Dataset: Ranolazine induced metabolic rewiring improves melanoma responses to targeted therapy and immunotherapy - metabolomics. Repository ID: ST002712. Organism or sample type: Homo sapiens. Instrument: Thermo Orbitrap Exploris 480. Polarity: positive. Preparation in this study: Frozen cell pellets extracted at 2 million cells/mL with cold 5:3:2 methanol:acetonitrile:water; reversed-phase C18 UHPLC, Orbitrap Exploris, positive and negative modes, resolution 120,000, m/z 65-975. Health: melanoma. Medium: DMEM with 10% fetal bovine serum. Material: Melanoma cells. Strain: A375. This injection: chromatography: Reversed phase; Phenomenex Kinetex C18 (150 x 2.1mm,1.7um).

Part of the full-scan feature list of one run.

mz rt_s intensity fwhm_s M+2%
526.223 138 1.0e6 1 7
110.020 139 8.7e6 1 -
256.300 139 2.6e6 11 -
80.050 139 2.5e7 2 -
80.050 140 2.9e7 1 -
110.020 140 9.3e6 7 -
89.507 141 3.7e6 3 -
395.363 141 3.4e6 2 3
80.050 142 2.7e7 2 -
113.071 143 2.7e6 4 -
89.507 143 3.0e6 2 -
399.251 143 2.2e6 2 -
80.050 144 2.4e7 1 -
83.061 144 3.7e6 2 -
87.092 144 1.5e6 1 -
128.118 144 1.0e6 1 -
80.050 144 2.9e7 2 -
110.020 144 8.4e6 2 -
702.214 145 1.2e6 4 -
528.411 145 1.1e6 1 -
279.159 145 1.9e6 2 -
99.055 145 1.8e6 2 -
484.384 145 1.6e6 1 5
85.076 145 4.5e6 1 -
113.071 145 3.2e6 2 -
124.087 145 3.0e6 4 -
81.045 145 2.9e6 5 -
140.082 145 1.1e6 2 -
440.358 145 1.0e6 2 -
110.020 146 7.0e6 2 -
80.050 146 2.7e7 2 -
395.277 146 1.7e6 3 -
80.050 148 2.7e7 2 -
110.020 148 6.2e6 2 -
80.050 149 2.7e7 1 -
89.507 149 2.3e6 2 -
110.020 150 7.0e6 6 -
89.507 150 3.0e6 6 -
83.061 150 2.0e6 2 -
80.050 151 2.9e7 1 -
99.055 151 1.6e6 2 -
83.061 152 2.7e6 3 -
81.045 152 2.7e6 4 -
113.071 152 2.5e6 2 -
80.050 152 2.8e7 2 -
85.076 152 2.6e6 2 -
80.050 153 2.9e7 3 -
220.116 154 1.3e6 2 -
110.020 156 4.7e6 1 -
110.020 157 5.2e6 6 -
468.390 158 1.3e6 2 -
424.363 159 1.4e6 2 4
429.319 159 1.1e6 2 3
338.342 159 1.4e6 3 3
83.061 159 2.4e6 2 -
80.050 160 2.8e7 1 -
89.507 160 2.0e6 2 -
182.985 160 1.2e6 15 -
113.071 160 3.0e6 2 -
81.045 160 2.7e6 3 -
124.087 160 2.6e6 5 -
99.055 160 1.3e6 2 -
80.050 160 3.0e7 1 -
83.061 160 3.0e6 2 -
85.076 160 2.4e6 3 -
140.082 160 1.0e6 3 -
80.050 161 3.1e7 2 -
110.020 162 3.6e6 2 -
89.507 163 2.0e6 3 -
80.050 163 3.5e7 1 -
110.020 163 4.8e6 2 -
80.050 164 3.0e7 1 -
124.087 164 2.2e6 1 -
89.507 164 1.9e6 2 -
80.050 164 3.5e7 2 -
87.092 165 1.2e6 1 -
83.061 165 3.8e6 2 -
113.071 165 3.8e6 2 -
81.045 165 3.8e6 2 -
124.087 165 3.7e6 1 -
85.076 165 3.7e6 1 -
99.055 165 2.4e6 1 -
140.082 165 1.2e6 2 -
80.050 166 3.3e7 1 -
80.050 166 3.3e7 1 -
80.050 167 3.9e7 1 -
110.020 167 4.8e6 2 -
124.087 167 2.8e6 2 -
81.045 167 3.5e6 1 -
83.061 167 4.0e6 1 -
99.055 167 2.2e6 2 -
87.092 167 1.3e6 2 -
140.082 167 1.2e6 1 -
438.379 169 1.1e6 4 -
394.353 169 1.5e6 3 2
80.050 169 3.7e7 3 -
110.020 169 4.2e6 2 -
81.053 169 2.3e6 8 -
80.050 170 2.9e7 2 -
110.020 171 3.0e6 2 -
